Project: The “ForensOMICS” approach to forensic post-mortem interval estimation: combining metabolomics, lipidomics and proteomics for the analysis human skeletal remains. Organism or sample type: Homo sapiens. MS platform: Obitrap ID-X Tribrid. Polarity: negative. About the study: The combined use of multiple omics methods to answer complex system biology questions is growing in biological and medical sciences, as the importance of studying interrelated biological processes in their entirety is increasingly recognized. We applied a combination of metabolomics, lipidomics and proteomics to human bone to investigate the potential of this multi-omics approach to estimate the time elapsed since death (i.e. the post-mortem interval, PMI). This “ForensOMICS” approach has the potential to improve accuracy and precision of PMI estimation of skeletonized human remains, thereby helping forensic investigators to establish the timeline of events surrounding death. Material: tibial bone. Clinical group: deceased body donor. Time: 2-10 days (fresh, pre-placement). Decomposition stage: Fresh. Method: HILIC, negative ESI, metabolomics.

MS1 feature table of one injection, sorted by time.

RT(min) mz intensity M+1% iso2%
8.52 841.651 8.6e4 - -
8.53 862.640 1.2e5 - -
8.53 368.245 3.9e4 - -
8.53 902.639 3.8e4 - -
8.53 1003.776 3.6e4 - -
8.54 883.643 1.0e5 79 -
8.54 741.565 9.6e4 - -
8.54 888.656 8.2e4 - -
8.54 1083.730 4.3e4 - -
8.55 800.623 1.8e5 - -
8.55 832.660 7.0e4 - -
8.55 1102.702 5.1e4 - -
8.56 801.625 1.9e5 - -
8.56 840.625 1.6e5 - -
8.56 1011.707 1.4e5 - -
8.56 794.615 5.6e4 - -
8.56 881.670 4.9e4 - -
8.56 818.647 4.5e4 - -
8.56 1081.720 4.3e4 - -
8.56 868.609 4.2e4 - -
8.56 930.709 3.9e4 - -
8.57 852.655 1.6e5 61 -
8.57 649.550 1.2e5 58 -
8.57 564.533 9.2e4 - -
8.57 707.526 7.9e4 53 -
8.57 1097.706 4.8e4 - -
8.57 890.672 4.0e4 - -
8.57 1072.738 3.7e4 - -
8.58 1056.740 7.0e4 - -
8.58 663.518 4.6e4 - -
8.58 1066.744 4.5e4 - -
8.58 873.643 4.5e4 - -
8.58 1101.696 4.3e4 - -
8.58 890.638 3.7e4 - -
8.59 820.629 6.1e4 - -
8.59 653.490 4.7e4 - -
8.60 876.688 1.0e5 - -
8.60 1075.833 5.0e4 - -
8.60 841.632 4.6e4 - -
8.61 953.685 1.6e5 - -
8.61 905.667 8.8e4 - -
8.61 929.673 8.2e4 60 -
8.61 767.574 6.0e4 - -
8.61 637.322 4.1e4 - -
8.61 1101.855 3.9e4 - -
8.62 732.438 1.7e5 - -
8.62 1067.743 3.9e4 - -
8.63 857.672 1.9e5 49 25
8.63 759.612 1.2e5 66 -
8.63 931.682 9.1e4 80 -
8.63 719.575 6.3e4 67 -
8.63 704.546 5.7e4 - -
8.63 742.568 5.3e4 - -
8.64 875.683 2.0e5 - -
8.64 853.638 1.7e5 - -
8.64 977.689 1.7e5 - -
8.64 1075.762 1.4e5 - -
8.64 826.639 1.3e5 53 24
8.64 911.640 1.2e5 41 -
8.64 954.689 1.1e5 - -
8.64 979.749 9.7e4 - -
8.64 653.546 9.2e4 - -
8.64 1039.704 7.0e4 - -
8.64 928.674 6.3e4 - -
8.64 1103.710 5.8e4 - -
8.64 887.665 5.5e4 - -
8.64 832.450 5.3e4 - -
8.64 545.313 4.3e4 - -
8.64 787.607 4.1e4 - -
8.64 1116.723 3.8e4 - -
8.64 626.526 1.4e5 - -
8.64 793.581 6.6e4 53 -
8.64 916.692 5.7e4 - -
8.64 871.627 4.5e4 - -
8.64 797.507 4.2e4 - -
8.64 751.408 3.7e4 - -
8.65 797.612 8.1e4 59 -
8.65 750.595 5.3e4 - -
8.65 1129.726 3.8e4 - -
8.65 652.542 3.7e4 - -
8.66 854.642 7.1e4 - -
8.67 846.614 5.2e4 - -
8.68 737.592 1.3e5 56 -
8.68 632.487 7.6e4 56 -
8.69 885.630 1.3e5 55 -
8.69 356.279 5.0e4 - -
8.70 1050.749 1.8e5 43 -
8.70 1038.729 5.6e4 - -
8.70 1079.695 5.3e4 57 -
8.70 947.600 4.9e4 - -
8.70 781.579 4.4e4 - -
8.70 902.675 4.1e4 - -
8.71 1024.735 1.7e5 - -
8.71 978.691 1.2e5 - -
8.71 869.669 1.1e5 48 -
8.71 1002.719 7.2e4 - -
8.71 1040.743 6.5e4 - -
8.71 1086.704 4.0e4 97 -
8.71 1082.719 3.8e4 - -
8.71 1089.709 3.7e4 - -
8.72 809.614 1.4e5 - -
8.72 1105.714 4.1e4 - -
8.72 930.616 4.0e4 - -
8.72 1046.754 3.9e4 - -
8.72 494.150 3.8e4 - -
8.74 934.661 4.0e4 - -
8.74 873.664 3.9e4 - -
8.75 792.609 2.1e5 47 14
8.75 811.591 1.1e5 41 -
8.75 846.647 7.0e4 - -
8.75 911.640 6.2e4 - -
8.75 852.622 5.3e4 - -
8.75 618.351 3.9e4 - -
8.76 861.643 8.4e4 - -
8.76 797.578 5.3e4 - -
8.76 855.614 4.6e4 - -
8.76 1083.731 4.0e4 - -
8.76 1115.719 3.7e4 - -
8.76 841.624 3.7e4 - -
8.77 845.661 1.4e5 - -
8.77 872.660 4.8e4 - -
8.78 508.874 6.6e4 - -
8.78 1054.725 4.2e4 - -
8.79 925.694 1.2e5 - -
8.79 1076.766 9.0e4 - -
8.79 837.643 1.4e5 - -
8.79 911.718 7.7e4 - -
8.79 819.631 6.9e4 - -
8.79 1038.719 4.7e4 - -
8.79 823.590 4.6e4 - -
8.79 1071.841 4.3e4 - -
8.79 560.347 3.9e4 - -
8.80 708.613 2.0e5 61 16
8.80 1057.709 9.3e4 - -
8.80 695.581 8.7e4 52 -
8.80 859.628 6.7e4 42 -
8.80 818.623 4.9e4 - -
8.80 766.623 4.9e4 - -
8.80 698.586 4.7e4 56 -
8.81 624.555 1.5e5 41 -
8.81 926.699 7.5e4 - -
8.81 675.388 4.9e4 - -
8.81 960.676 4.6e4 - -
8.82 384.934 1.1e5 - -
8.82 783.595 3.9e4 - -
8.83 953.723 1.3e5 - -
8.83 980.749 9.4e4 - -
8.83 728.558 6.4e4 44 -
8.83 1101.740 4.2e4 - -
8.84 721.597 1.8e5 49 -
8.84 1041.717 1.5e5 44 -
8.84 743.581 1.5e5 61 -
8.84 872.677 1.1e5 47 -
8.84 927.708 8.2e4 67 -
8.84 885.644 7.5e4 65 -
8.84 520.908 4.2e4 - -
8.84 814.603 3.9e4 - -
8.84 781.574 3.7e4 - -
8.85 751.607 2.2e5 66 16
8.85 864.661 9.8e4 - -
8.85 582.878 6.0e4 - -
8.85 899.681 5.1e4 - -
8.85 712.607 4.6e4 - -
8.85 629.545 3.9e4 - -
8.85 1087.707 3.7e4 - -
8.86 1084.709 1.7e5 62 -
8.86 954.730 9.9e4 - -
8.86 1059.768 9.7e4 - -
8.86 602.526 8.5e4 35 -
8.86 959.676 6.2e4 - -
8.87 682.597 1.7e5 44 -
8.87 1057.753 1.3e5 - -
8.87 797.611 8.3e4 37 -
8.87 1045.752 6.2e4 - -
8.88 846.663 5.9e4 - -
8.88 845.609 5.0e4 - -
8.89 1034.755 2.1e5 75 -
8.89 953.751 2.1e5 - -
8.89 958.731 1.5e5 - -
8.89 904.693 1.0e5 - -
8.89 372.900 7.9e4 - -
8.89 898.670 5.7e4 - -
8.89 845.670 4.7e4 - -
8.89 1058.756 8.3e4 - -
8.89 813.602 7.9e4 - -
8.89 757.560 3.6e4 - -
8.90 1060.772 6.6e4 - -
8.90 872.662 4.3e4 - -
8.90 986.693 4.0e4 - -
8.90 811.590 3.7e4 - -
8.91 446.904 1.4e5 - -
8.91 1058.700 1.3e5 - -
8.91 514.891 1.2e5 - -
8.91 452.921 9.8e4 - -
8.91 925.727 9.4e4 - -
8.91 814.639 9.2e4 - -
8.91 935.712 8.0e4 - -
8.91 1046.753 6.6e4 - -
8.91 368.888 5.2e4 - -
8.91 1099.723 5.0e4 - -
